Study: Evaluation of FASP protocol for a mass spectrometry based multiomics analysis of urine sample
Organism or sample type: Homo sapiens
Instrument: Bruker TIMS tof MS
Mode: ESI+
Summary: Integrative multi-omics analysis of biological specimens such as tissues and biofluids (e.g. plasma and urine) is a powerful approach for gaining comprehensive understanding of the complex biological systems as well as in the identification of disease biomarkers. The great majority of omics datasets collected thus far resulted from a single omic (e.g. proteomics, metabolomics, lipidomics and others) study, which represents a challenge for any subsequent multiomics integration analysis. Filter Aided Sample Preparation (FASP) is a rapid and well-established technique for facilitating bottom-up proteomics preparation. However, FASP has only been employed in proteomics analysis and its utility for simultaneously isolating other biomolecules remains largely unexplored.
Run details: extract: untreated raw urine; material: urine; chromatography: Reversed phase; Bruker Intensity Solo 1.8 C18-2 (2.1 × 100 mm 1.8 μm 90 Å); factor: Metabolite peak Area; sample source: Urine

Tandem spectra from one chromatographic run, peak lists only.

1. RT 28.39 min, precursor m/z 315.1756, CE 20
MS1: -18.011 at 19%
mz	int (%)
55.933	100
60.082	100
61.965	18
193.841	18
289.697	18
292.722	18
303.074	18

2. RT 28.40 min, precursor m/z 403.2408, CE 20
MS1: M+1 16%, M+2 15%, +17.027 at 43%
mz	int (%)
157.973	100
55.054	84
162.933	53
311.166	35
403.239	27
62.929	16
66.069	16
70.021	16
129.130	16
157.121	16
181.828	16
222.003	16
231.818	16
271.025	16
271.253	16
284.329	16
306.300	16
362.252	16

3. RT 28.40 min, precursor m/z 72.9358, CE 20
mz	int (%)
55.935	100
50.230	19
44.525	17
52.333	17

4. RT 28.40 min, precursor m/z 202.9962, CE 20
mz	int (%)
84.959	100
74.952	89
59.049	71
152.102	20
159.907	20
172.996	20
184.168	20

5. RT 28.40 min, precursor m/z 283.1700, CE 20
mz	int (%)
45.033	100
45.044	65
89.059	47
132.902	47
97.063	44
57.070	37
55.054	30
74.060	9
89.894	9
104.203	9
108.259	9
124.435	9
136.715	9
139.118	9
142.486	9
149.139	9
153.532	9
163.993	9

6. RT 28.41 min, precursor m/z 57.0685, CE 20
mz	int (%)
40.778	100
52.290	100
52.873	100
53.534	100

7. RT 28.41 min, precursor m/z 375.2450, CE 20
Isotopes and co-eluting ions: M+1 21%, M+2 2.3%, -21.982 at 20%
mz	int (%)
375.244	100
148.923	14
139.058	3
149.128	3
151.050	3
158.812	3
196.767	3
231.046	3
255.823	3
306.801	3

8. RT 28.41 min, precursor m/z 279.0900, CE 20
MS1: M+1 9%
mz	int (%)
114.980	100
55.933	76
114.956	72
69.068	54
116.970	53
117.934	51
173.979	45
153.953	42
44.988	39
45.033	39
147.001	38
147.981	38
102.946	37
115.990	37
53.038	35
159.951	32
160.988	32
56.942	29

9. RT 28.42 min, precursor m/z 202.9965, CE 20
mz	int (%)
186.034	100
44.984	50
83.894	50
188.148	50
198.002	50

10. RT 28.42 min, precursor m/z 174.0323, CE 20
mz	int (%)
67.051	100
57.068	78
55.932	52
138.951	36
61.896	14
87.961	14
137.064	14
138.927	14
150.830	14

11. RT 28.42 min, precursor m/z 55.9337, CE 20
mz	int (%)
55.937	100
42.635	17
43.286	17

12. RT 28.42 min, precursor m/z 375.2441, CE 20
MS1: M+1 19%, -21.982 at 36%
mz	int (%)
375.243	100
115.035	19
359.211	9
44.923	4
124.890	4
166.018	4
170.104	4
217.161	4
271.320	4
275.337	4
275.849	4
302.371	4
368.012	4
